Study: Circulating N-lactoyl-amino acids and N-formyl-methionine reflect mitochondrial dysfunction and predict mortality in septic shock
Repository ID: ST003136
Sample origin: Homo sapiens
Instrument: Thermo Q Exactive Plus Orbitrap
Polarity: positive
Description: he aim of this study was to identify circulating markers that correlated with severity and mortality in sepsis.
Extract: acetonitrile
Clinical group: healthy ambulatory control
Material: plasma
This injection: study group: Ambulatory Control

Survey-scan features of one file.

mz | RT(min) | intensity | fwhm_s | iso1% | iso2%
126.066 | 1.41 | 5.8e5 | 5 | - | -
151.110 | 1.41 | 4.1e5 | 5 | - | -
122.060 | 1.41 | 3.0e5 | 6 | - | -
115.075 | 1.41 | 2.8e5 | 6 | - | -
125.071 | 1.41 | 2.8e5 | 6 | - | -
127.086 | 1.41 | 1.2e5 | 6 | - | -
181.122 | 1.41 | 9.1e4 | 7 | - | -
147.117 | 1.41 | 6.5e4 | 5 | - | -
97.076 | 1.43 | 7.9e5 | 5 | - | -
95.060 | 1.43 | 4.7e5 | 5 | - | -
97.040 | 1.43 | 2.1e5 | 5 | - | -
72.044 | 1.43 | 2.1e5 | 5 | - | -
101.035 | 1.43 | 1.9e5 | 5 | - | -
101.071 | 1.43 | 1.7e5 | 6 | - | -
87.055 | 1.43 | 1.2e5 | 5 | - | -
75.055 | 1.43 | 1.0e5 | 7 | - | -
117.066 | 1.43 | 6.2e4 | 6 | - | -
235.169 | 1.43 | 4.3e4 | 5 | - | -
88.076 | 1.45 | 8.3e5 | 6 | - | -
74.096 | 1.45 | 6.1e5 | 7 | - | -
185.115 | 1.45 | 4.7e5 | 4 | - | -
146.060 | 1.45 | 3.1e5 | 8 | - | -
155.107 | 1.45 | 2.2e5 | 11 | - | -
134.060 | 1.45 | 1.3e5 | 7 | - | -
96.044 | 1.45 | 1.3e5 | 6 | - | -
149.060 | 1.45 | 1.1e5 | 6 | - | -
269.211 | 1.45 | 8.8e4 | 5 | - | -
167.107 | 1.45 | 7.1e4 | 6 | - | -
195.138 | 1.45 | 5.6e4 | 6 | - | -
854.569 | 1.47 | 4.4e5 | 5 | 51 | -
142.123 | 1.47 | 3.3e5 | 8 | - | -
130.086 | 1.47 | 2.2e5 | 12 | - | -
131.107 | 1.47 | 2.2e5 | 5 | - | -
128.107 | 1.47 | 1.2e5 | 5 | - | -
100.112 | 1.47 | 1.1e5 | 7 | - | -
93.021 | 1.47 | 9.6e4 | 18 | - | -
816.589 | 1.49 | 5.1e5 | 5 | 57 | -
286.074 | 1.49 | 3.5e5 | 6 | - | -
856.583 | 1.49 | 3.1e5 | 5 | - | -
828.550 | 1.49 | 3.0e5 | 7 | - | -
